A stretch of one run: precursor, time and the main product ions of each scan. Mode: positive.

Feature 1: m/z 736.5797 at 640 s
184.075 83
185.079 4
668.466 8
668.593 100
669.464 3
669.594 50
670.600 11

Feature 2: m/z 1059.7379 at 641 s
331.114 7
377.120 33
378.124 11
395.130 25
396.128 6
782.583 7
783.573 11
784.598 7
996.740 6
999.718 8
1056.621 7
1056.766 45
1057.786 38
1059.727 100

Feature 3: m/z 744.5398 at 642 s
184.075 28
375.212 7
376.219 3
377.227 7
680.593 100
681.597 39
682.596 14
744.531 4

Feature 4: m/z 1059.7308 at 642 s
226.939 7
377.106 12
395.131 19
451.193 9
600.509 6
725.554 9
782.565 19
783.583 8
784.568 8
1055.785 7
1056.773 38
1057.699 11
1057.770 28
1059.735 100

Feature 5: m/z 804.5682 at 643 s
146.985 28
164.007 4
184.078 18
603.483 5
603.524 8
621.475 6
623.502 5
625.521 14
668.590 100
669.602 41
670.604 11
680.577 5
747.501 6
749.515 12

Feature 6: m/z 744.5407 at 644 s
146.984 6
184.076 33
375.212 11
376.215 4
377.219 6
680.595 100
681.602 47
682.601 14
744.531 4

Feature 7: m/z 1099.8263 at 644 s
146.978 5
226.953 10
455.159 5
599.443 4
756.551 6
757.554 5
773.497 4
782.546 5
782.581 7
783.471 4
783.558 6
832.531 5
832.581 6
1099.836 100

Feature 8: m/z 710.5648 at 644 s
146.989 3
186.084 4
200.956 4
343.189 13
388.231 4
642.365 4
642.475 11
642.577 100
643.454 4
643.492 10
643.583 45
644.582 18
707.589 5
708.575 5

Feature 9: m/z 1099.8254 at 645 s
226.954 11
600.509 4
723.506 6
725.563 12
756.551 10
757.546 9
782.526 16
782.579 19
783.472 4
783.520 5
783.586 4
808.619 4
832.588 7
1099.815 100

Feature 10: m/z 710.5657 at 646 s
184.075 9
262.241 4
343.143 8
343.186 42
344.193 9
574.576 5
642.582 100
643.516 14
643.579 42
644.581 11
706.641 5
707.612 6
708.600 7
710.562 4

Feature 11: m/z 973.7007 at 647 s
226.933 6
226.956 10
333.104 6
351.106 24
756.540 6
782.571 14
783.545 7
836.679 7
861.603 6
862.578 6
913.683 6
970.727 21
971.733 21
973.694 100

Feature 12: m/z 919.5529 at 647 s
146.986 89
226.941 14
577.518 23
578.526 14
599.510 44
600.506 24
723.438 13
723.495 60
724.497 33
782.575 100
783.477 11
783.576 71
784.564 19
917.679 15

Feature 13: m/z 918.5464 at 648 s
146.984 62
226.954 13
577.520 16
599.493 25
600.506 16
723.495 49
724.448 8
724.505 18
725.510 10
782.568 100
783.557 42
784.554 11
850.680 10
852.695 8

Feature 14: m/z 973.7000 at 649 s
226.947 6
333.077 5
351.106 23
723.489 6
768.566 5
782.548 9
833.618 6
861.571 4
913.659 10
914.700 6
970.630 5
970.735 19
971.754 17
973.702 100

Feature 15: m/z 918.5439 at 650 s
146.986 68
577.513 16
578.522 11
599.498 38
600.496 16
601.514 7
723.498 49
724.496 25
725.537 8
782.566 100
783.573 56
784.558 14
850.658 21
851.671 15

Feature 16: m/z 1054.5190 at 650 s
146.989 10
226.953 28
599.496 27
600.502 11
723.430 10
723.495 32
724.459 10
724.503 18
782.481 18
782.568 100
783.562 44
850.682 16
851.682 9
852.675 8

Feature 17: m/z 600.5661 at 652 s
158.095 2
158.954 3
175.043 2
200.956 2
235.127 2
262.260 4
266.283 3
292.293 2
542.585 2
597.548 3
597.623 3
598.586 6
600.570 100

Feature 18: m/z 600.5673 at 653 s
158.965 3
226.939 4
262.254 3
313.284 2
327.235 2
597.551 3
598.528 5
598.574 6
598.635 3
600.566 100

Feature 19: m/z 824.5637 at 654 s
146.984 50
158.966 18
184.074 27
573.478 16
686.591 18
687.569 15
687.618 16
688.522 12
688.622 100
689.626 44
697.450 16
756.539 34
757.549 22
822.549 13

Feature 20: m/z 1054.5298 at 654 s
146.988 15
226.955 25
294.946 12
309.284 8
599.498 13
723.491 29
724.477 15
782.567 100
783.569 62
850.562 15
850.684 34
851.683 24
852.681 9
1051.803 9

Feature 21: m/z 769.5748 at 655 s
146.985 17
164.012 5
184.077 49
226.952 10
362.916 5
399.219 4
401.142 6
401.229 100
402.233 29
403.242 14
585.478 6
709.491 5
767.562 7
769.572 62

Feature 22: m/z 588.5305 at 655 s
282.263 3
585.630 3
586.583 4
588.531 100

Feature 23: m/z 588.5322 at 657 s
134.096 3
135.006 3
279.236 3
282.263 5
585.527 4
585.602 5
586.518 5
586.568 4
586.601 6
588.534 100

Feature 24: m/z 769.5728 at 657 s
146.984 32
184.075 88
185.080 12
226.952 26
294.940 9
399.219 11
401.228 100
402.233 38
403.229 17
577.517 9
585.477 11
709.494 7
767.558 12
769.569 75

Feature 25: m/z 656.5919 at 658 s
191.188 1
210.075 1
226.956 1
257.231 1
268.307 1
653.562 2
654.568 2
654.605 2
656.591 100

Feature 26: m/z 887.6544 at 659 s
146.984 11
194.997 5
226.950 19
487.218 5
505.230 7
542.473 4
568.510 4
663.399 6
725.550 5
775.478 7
775.531 9
776.541 7
822.478 5
887.658 100

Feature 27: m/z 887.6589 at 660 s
226.956 8
505.215 4
505.239 4
568.499 6
663.408 5
692.476 3
697.468 3
756.508 3
756.552 4
775.534 14
776.544 6
783.551 4
822.534 6
887.658 100

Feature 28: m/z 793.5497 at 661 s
146.987 31
184.078 70
542.487 38
543.473 10
589.525 8
656.487 10
656.593 100
657.533 15
657.598 54
658.589 12
666.483 36
667.486 18
725.555 19
726.555 18

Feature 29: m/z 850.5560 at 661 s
146.985 99
165.000 7
577.519 21
578.525 12
599.504 44
600.505 12
601.512 7
723.406 7
723.490 40
724.502 17
782.562 100
783.485 7
783.567 42
784.569 11

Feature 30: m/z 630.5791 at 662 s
135.012 6
226.958 9
250.254 35
251.254 4
262.257 5
264.269 20
268.278 5
282.285 4
451.170 4
586.587 5
616.614 4
627.514 4
628.612 8
630.574 100

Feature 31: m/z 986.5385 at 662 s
146.983 22
226.952 11
577.497 8
599.461 8
599.492 10
600.500 13
723.492 25
782.563 100
783.419 9
783.573 35
784.552 11
850.542 8
850.676 15
983.745 10

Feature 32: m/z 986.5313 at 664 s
146.984 26
226.944 15
599.464 10
599.503 12
723.485 27
724.496 11
782.573 100
783.574 47
784.567 10
850.681 22
851.670 8
982.698 12
982.781 10
983.730 14

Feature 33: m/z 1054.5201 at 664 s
146.984 15
158.968 9
226.917 10
226.952 24
600.513 8
723.502 33
724.492 10
782.569 100
783.569 47
784.561 12
850.577 9
850.662 12
851.674 7
1052.813 7

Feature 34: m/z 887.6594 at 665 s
146.982 3
158.969 2
226.952 5
487.199 2
505.212 3
505.241 3
756.557 3
775.540 12
776.539 4
777.540 2
782.565 2
783.574 2
822.531 2
887.661 100

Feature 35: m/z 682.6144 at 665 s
204.152 4
213.017 5
226.948 6
270.980 8
299.085 5
413.303 5
495.267 7
552.329 6
617.557 5
679.485 4
679.619 5
680.599 14
682.612 100

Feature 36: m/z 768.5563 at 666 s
146.985 37
158.962 11
184.075 76
226.949 25
399.216 40
401.168 21
401.230 100
402.217 22
403.248 12
584.513 11
630.574 40
631.582 27
765.188 17
768.560 39

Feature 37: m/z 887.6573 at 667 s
146.988 3
158.962 3
226.951 2
505.224 2
663.392 2
692.515 2
756.558 2
775.531 10
776.521 5
777.530 2
782.560 2
822.549 3
885.670 2
887.659 100

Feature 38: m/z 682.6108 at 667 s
226.967 5
280.267 4
495.263 5
617.559 5
638.542 4
668.617 5
679.543 7
680.609 8
682.608 100

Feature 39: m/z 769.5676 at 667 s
146.985 35
158.968 17
184.076 82
226.955 48
399.210 54
400.217 16
401.231 100
402.232 27
403.230 25
563.504 23
630.543 16
630.579 16
631.573 19
767.557 49

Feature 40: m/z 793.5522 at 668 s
146.985 30
167.982 8
184.073 42
542.492 29
543.493 14
611.500 7
656.477 7
656.593 100
657.556 16
657.601 38
666.483 30
667.467 11
725.552 18
726.551 12

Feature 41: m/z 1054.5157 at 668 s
146.983 31
226.957 9
599.501 17
723.409 10
723.494 22
724.459 11
724.489 16
725.535 10
782.461 25
782.569 100
783.572 59
784.574 20
850.574 12
850.675 10

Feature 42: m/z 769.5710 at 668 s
146.986 35
184.077 74
226.950 21
291.124 11
399.215 39
400.207 12
400.231 14
401.232 100
402.236 16
403.240 37
585.499 14
630.581 32
767.551 59
769.572 72

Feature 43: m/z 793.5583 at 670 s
146.983 20
184.076 51
542.447 10
542.492 25
543.480 10
656.461 10
656.595 100
657.600 41
658.604 13
666.481 22
667.485 9
725.550 19
726.564 11
735.487 10

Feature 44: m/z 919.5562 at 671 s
146.987 50
577.532 16
599.414 9
599.496 35
600.510 15
723.492 27
724.500 21
782.417 7
782.575 100
783.575 44
784.566 14
850.695 15
851.678 7
917.683 8

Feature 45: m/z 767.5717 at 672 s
146.986 64
184.076 44
226.955 34
362.935 11
399.214 100
400.222 34
401.229 32
403.244 14
430.930 13
584.527 11
585.495 15
630.579 14
709.487 15
767.564 54

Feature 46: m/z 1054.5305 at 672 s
146.985 12
599.497 9
600.510 8
723.440 11
723.494 32
724.488 13
782.427 12
782.571 100
783.527 23
783.581 38
784.516 7
784.557 10
784.592 9
850.557 11

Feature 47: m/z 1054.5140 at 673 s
146.981 12
226.955 8
421.233 9
599.466 10
599.498 12
600.500 10
723.457 18
723.493 29
724.510 16
782.419 7
782.563 100
783.569 40
784.567 11
850.570 13

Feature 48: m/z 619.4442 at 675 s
226.947 20
250.245 19
262.253 59
264.258 26
278.007 18
393.971 24
478.004 25
539.955 22
540.001 100
557.898 26
616.577 38
617.466 28
617.603 19
619.435 89

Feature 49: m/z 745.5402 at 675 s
135.012 12
184.076 82
185.079 8
200.956 14
268.945 6
270.977 13
338.950 6
375.168 6
375.212 17
377.227 14
675.617 6
726.576 7
743.549 9
745.539 100

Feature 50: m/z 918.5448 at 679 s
146.988 50
147.986 6
577.519 13
599.511 46
600.499 18
723.490 43
724.503 25
725.500 8
782.362 6
782.564 100
783.576 56
784.579 18
850.609 6
850.675 6

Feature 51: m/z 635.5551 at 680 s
158.969 21
162.055 3
226.951 43
250.253 8
252.271 3
262.255 32
263.257 15
264.238 4
264.272 10
265.270 5
294.941 4
311.298 4
633.611 4
635.555 100

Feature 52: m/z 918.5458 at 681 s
146.985 63
226.949 7
577.518 18
578.526 10
599.498 33
600.496 12
723.501 46
724.500 15
725.495 6
782.476 12
782.563 100
783.477 7
783.573 47
784.569 11

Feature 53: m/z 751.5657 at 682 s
146.986 13
164.009 7
184.079 11
361.277 8
383.095 5
383.216 100
384.227 24
385.220 7
568.496 5
569.516 5
682.614 11
692.503 9
709.384 5
751.559 51

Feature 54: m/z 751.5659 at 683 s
146.981 4
161.138 3
184.083 5
383.220 100
384.155 4
384.224 28
385.224 5
751.571 60

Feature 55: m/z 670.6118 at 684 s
668.591 1
670.610 100

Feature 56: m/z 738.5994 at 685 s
184.076 11
670.613 100
671.618 52
672.615 14

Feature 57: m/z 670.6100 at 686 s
670.610 100

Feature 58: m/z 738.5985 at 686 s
184.075 4
670.609 100
671.614 48
672.620 11

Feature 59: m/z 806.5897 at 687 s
146.986 10
184.076 11
603.546 3
625.518 6
670.609 100
671.613 51
672.617 11
749.509 6

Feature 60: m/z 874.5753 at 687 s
146.986 4
158.968 100
160.974 4
226.953 82
227.961 3
625.505 9
626.470 4
670.607 26
671.565 5
671.618 14
672.605 6
749.508 6
808.585 8
809.563 4

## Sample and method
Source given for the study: animalia
Mass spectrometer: maXis
Preparation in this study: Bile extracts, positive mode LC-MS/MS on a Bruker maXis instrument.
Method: positive mode LC-MS/MS, maXis
Material: bile
Dataset: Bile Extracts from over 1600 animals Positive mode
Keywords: Bile Acids, Animals, Bile Salts
